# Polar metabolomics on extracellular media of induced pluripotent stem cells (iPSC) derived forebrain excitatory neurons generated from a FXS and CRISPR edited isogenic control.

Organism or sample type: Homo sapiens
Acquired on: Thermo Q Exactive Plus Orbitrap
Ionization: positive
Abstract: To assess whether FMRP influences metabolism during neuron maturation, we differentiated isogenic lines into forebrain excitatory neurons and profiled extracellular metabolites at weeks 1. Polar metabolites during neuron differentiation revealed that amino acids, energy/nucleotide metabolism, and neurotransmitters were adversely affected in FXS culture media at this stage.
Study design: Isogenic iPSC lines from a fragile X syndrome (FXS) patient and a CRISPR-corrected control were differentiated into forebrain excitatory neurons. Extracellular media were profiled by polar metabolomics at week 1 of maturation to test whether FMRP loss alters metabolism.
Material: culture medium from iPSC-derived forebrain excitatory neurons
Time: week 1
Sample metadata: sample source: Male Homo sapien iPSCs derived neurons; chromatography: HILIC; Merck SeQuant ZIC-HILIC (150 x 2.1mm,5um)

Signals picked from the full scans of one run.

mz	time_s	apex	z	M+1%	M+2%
185.201	147	7.1e4	-	-	-
152.107	147	6.5e4	-	-	-
201.160	147	6.3e4	-	-	-
171.138	147	5.5e4	-	-	-
144.138	147	5.2e4	-	-	-
149.096	147	4.4e4	-	-	-
306.264	148	4.4e5	1	20	-
231.170	148	2.5e5	-	-	-
241.154	148	1.7e5	-	-	-
234.206	148	1.4e5	-	-	-
302.196	148	1.4e5	-	-	-
188.128	148	1.3e5	-	-	-
126.092	148	1.2e5	-	-	-
315.264	148	1.2e5	-	-	-
257.149	148	6.8e4	-	-	-
200.128	148	6.2e4	-	-	-
169.108	148	5.5e4	-	-	-
218.139	148	5.3e4	-	-	-
154.123	148	5.1e4	-	-	-
165.139	148	4.9e4	-	-	-
149.023	149	3.3e5	-	-	-
111.092	149	3.3e5	-	-	-
261.121	149	1.9e5	-	-	-
222.112	149	1.7e5	-	-	-
298.100	149	1.1e5	-	-	-
284.197	149	1.0e5	-	-	-
287.233	149	9.6e4	-	-	-
169.134	149	9.2e4	-	-	-
228.123	149	8.4e4	-	-	-
89.060	149	7.3e4	-	-	-
192.160	149	7.3e4	-	-	-
129.055	149	6.0e4	-	-	-
234.185	149	5.2e4	-	-	-
316.175	149	4.5e4	-	-	-
209.103	149	3.9e4	-	-	-
86.061	151	2.6e5	-	-	-
131.163	151	1.3e5	-	-	-
118.082	151	1.1e5	-	-	-
211.180	151	1.1e5	-	-	-
140.107	151	9.8e4	-	-	-
261.131	151	8.9e4	-	-	-
118.091	151	8.6e4	-	-	-
209.128	151	6.5e4	-	-	-
215.978	151	6.2e4	-	-	-
252.123	151	4.3e4	-	-	-
178.086	151	4.2e4	-	-	-
182.118	151	4.2e4	-	-	-
320.135	152	1.2e5	-	-	-
208.110	152	9.6e4	-	-	-
210.112	152	7.7e4	-	-	-
204.124	152	6.2e4	-	-	-
230.067	152	6.1e4	-	-	-
290.123	152	5.2e4	-	-	-
186.087	152	5.1e4	-	-	-
141.077	152	4.2e4	-	-	-
242.139	152	3.9e4	-	-	-
198.149	154	3.0e5	-	-	-
232.040	154	1.6e5	-	-	-
144.048	154	1.3e5	-	-	-
214.099	154	1.1e5	-	-	-
217.104	154	9.8e4	-	-	-
160.097	154	8.0e4	-	-	-
182.190	154	7.2e4	-	-	-
100.040	154	6.4e4	-	-	-
116.082	154	6.0e4	-	-	-
405.199	154	5.7e4	-	-	-
97.040	154	5.5e4	-	-	-
274.165	154	5.1e4	-	-	-
180.113	154	4.4e4	-	-	-
104.037	154	4.4e4	-	-	-
147.055	154	4.3e4	-	-	-
216.066	155	2.0e5	-	-	-
107.061	155	1.5e5	-	-	-
137.071	155	1.3e5	-	-	-
96.081	155	1.3e5	-	-	-
372.319	155	1.3e5	-	-	-
112.112	155	1.3e5	-	-	-
170.165	155	9.9e4	-	-	-
252.048	155	7.6e4	-	-	-
217.999	155	7.1e4	-	-	-
177.077	155	6.5e4	-	-	-
103.087	155	5.9e4	-	-	-
184.108	155	5.5e4	-	-	-
183.113	155	4.9e4	-	-	-
111.067	155	4.7e4	-	-	-
118.065	157	2.1e5	-	-	-
444.066	157	1.7e5	-	-	-
279.159	157	1.4e5	-	-	-
265.112	157	9.6e4	-	-	-
232.083	157	7.5e4	-	-	-
84.045	157	6.6e4	-	-	-
72.045	157	5.0e4	-	-	-
166.123	157	3.8e4	-	-	-
280.121	158	3.4e5	-	-	-
192.138	158	2.8e5	-	-	-
100.024	158	2.2e5	-	-	-
478.079	158	1.7e5	-	-	-
373.099	158	1.7e5	-	-	-
173.071	158	1.6e5	-	-	-
155.118	158	1.6e5	-	-	-
249.134	158	1.3e5	-	-	-
281.107	158	1.2e5	-	-	-
302.103	158	1.1e5	-	-	-
157.097	158	1.0e5	-	-	-
212.084	158	8.8e4	-	-	-
136.056	158	8.6e4	-	-	-
100.051	158	8.3e4	-	-	-
149.071	158	6.6e4	-	-	-
146.081	158	6.2e4	-	-	-
353.207	158	5.5e4	-	-	-
96.064	158	4.7e4	-	-	-
168.073	158	4.3e4	-	-	-
106.087	159	1.9e5	-	-	-
318.077	159	7.5e4	-	-	-
115.089	159	6.8e4	-	-	-
168.102	159	5.9e4	-	-	-
400.355	159	5.2e4	-	-	-
71.049	159	5.1e4	-	-	-
147.080	159	4.7e4	-	-	-
160.076	161	3.6e5	1	13	-
400.058	161	1.2e5	-	-	-
110.097	161	8.9e4	-	-	-
212.106	161	7.4e4	-	-	-
248.114	161	7.2e4	-	-	-
264.157	161	6.4e4	-	-	-
215.158	161	5.7e4	-	-	-
207.124	161	5.2e4	-	-	-
388.341	161	5.1e4	-	-	-
160.062	161	4.8e4	-	-	-
102.092	162	1.8e5	-	-	-
222.116	162	1.6e5	-	-	-
208.110	162	1.2e5	-	-	-
237.134	162	8.3e4	-	-	-
151.073	162	5.7e4	-	-	-
248.078	162	5.2e4	-	-	-
399.849	162	4.9e4	-	-	-
182.081	162	4.1e4	-	-	-
403.110	164	2.2e5	-	-	-
178.072	164	1.9e5	-	-	-
400.051	164	8.2e4	-	-	-
133.076	164	7.4e4	-	-	-
438.057	164	7.1e4	-	-	-
142.123	164	7.1e4	-	-	-
206.067	164	6.8e4	-	-	-
214.108	164	5.7e4	-	-	-
131.126	164	4.8e4	-	-	-
123.055	165	4.5e5	-	-	-
821.177	165	4.3e5	-	-	-
125.071	165	2.5e5	-	-	-
400.137	165	1.9e5	-	-	-
178.114	165	9.7e4	-	-	-
174.055	165	8.6e4	-	-	-
124.040	165	5.7e4	-	-	-
158.154	167	2.8e5	-	-	-
242.284	167	2.3e5	-	-	-
360.128	167	1.4e5	-	-	-
206.117	167	1.2e5	-	-	-
174.112	167	1.0e5	-	-	-
136.057	167	1.0e5	-	-	-
118.083	167	9.3e4	-	-	-
216.123	167	7.2e4	-	-	-
259.190	167	6.9e4	-	-	-
236.164	167	5.7e4	-	-	-
133.101	167	4.6e4	-	-	-
219.124	167	4.4e4	-	-	-
122.060	167	3.7e4	-	-	-
100.076	168	2.3e5	-	-	-
192.124	168	5.9e4	-	-	-
290.123	168	5.4e4	-	-	-
104.037	168	5.0e4	-	-	-
147.113	168	4.6e4	-	-	-
157.989	168	3.8e4	-	-	-
822.180	169	1.7e5	1	34	-
136.022	169	1.5e5	-	-	-
111.044	169	5.6e4	-	-	-
194.092	169	3.8e4	-	-	-
206.114	171	1.8e5	-	-	-
118.091	171	8.3e4	-	-	-
215.094	171	5.5e4	-	-	-
159.100	171	5.5e4	-	-	-
82.066	171	5.1e4	-	-	-
208.104	171	5.0e4	-	-	-
98.984	171	4.5e4	-	-	-
151.098	172	2.8e5	-	-	-
202.072	172	9.7e4	-	-	-
153.102	172	8.8e4	-	-	-
122.081	172	4.8e4	-	-	-
132.044	174	9.5e4	-	-	-
194.129	174	6.1e4	-	-	-
147.055	174	5.1e4	-	-	-
144.113	174	4.3e4	-	-	-
232.154	174	4.2e4	-	-	-
130.086	175	1.6e5	-	-	-
158.060	175	8.3e4	-	-	-
157.076	175	7.9e4	-	-	-
177.077	175	7.8e4	-	-	-
206.139	175	7.6e4	-	-	-
208.181	175	5.7e4	-	-	-
127.098	175	5.6e4	-	-	-
135.053	175	5.5e4	-	-	-
